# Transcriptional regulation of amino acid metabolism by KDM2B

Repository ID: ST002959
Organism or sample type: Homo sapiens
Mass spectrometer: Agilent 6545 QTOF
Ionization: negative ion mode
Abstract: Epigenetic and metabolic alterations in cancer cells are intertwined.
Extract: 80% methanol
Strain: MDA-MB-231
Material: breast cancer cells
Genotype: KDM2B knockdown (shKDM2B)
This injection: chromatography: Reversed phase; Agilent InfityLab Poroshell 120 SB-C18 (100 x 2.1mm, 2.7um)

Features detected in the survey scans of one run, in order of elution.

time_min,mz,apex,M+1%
1.20,350.7856,9.1e5,-
1.20,586.6153,9.0e5,22
1.20,796.4195,8.7e5,-
1.20,342.7334,8.3e5,-
1.20,576.5651,7.7e5,-
1.20,400.6924,7.5e5,-
1.20,460.6477,7.4e5,-
1.20,792.4268,7.3e5,-
1.20,486.6656,7.1e5,-
1.20,578.5630,6.9e5,-
1.20,584.6185,6.7e5,36
1.20,402.6892,6.6e5,-
1.20,498.6388,6.4e5,-
1.20,678.5052,6.4e5,-
1.20,544.6254,6.2e5,-
1.20,676.5084,6.1e5,-
1.20,616.5533,5.9e5,-
1.20,518.6073,5.8e5,-
1.20,466.7036,5.8e5,-
1.20,484.6681,5.6e5,-
1.20,520.6038,5.3e5,-
1.20,642.5769,5.2e5,-
1.20,798.4159,4.8e5,-
1.20,573.6027,4.8e5,-
1.20,602.5859,4.7e5,-
1.20,542.6285,4.5e5,-
1.20,224.8186,4.4e5,-
1.20,646.5710,4.4e5,-
1.20,810.3965,4.0e5,-
1.20,601.5845,3.6e5,-
1.21,270.7980,1.2e7,-
1.21,266.8040,1.1e7,-
1.21,210.8416,9.7e6,-
1.21,326.7593,6.5e6,-
1.21,384.7178,4.0e6,-
1.21,324.7623,3.6e6,-
1.21,382.7215,1.6e6,-
1.21,506.6745,1.2e6,-
1.21,398.7282,1.1e6,-
1.21,397.7302,9.7e5,-
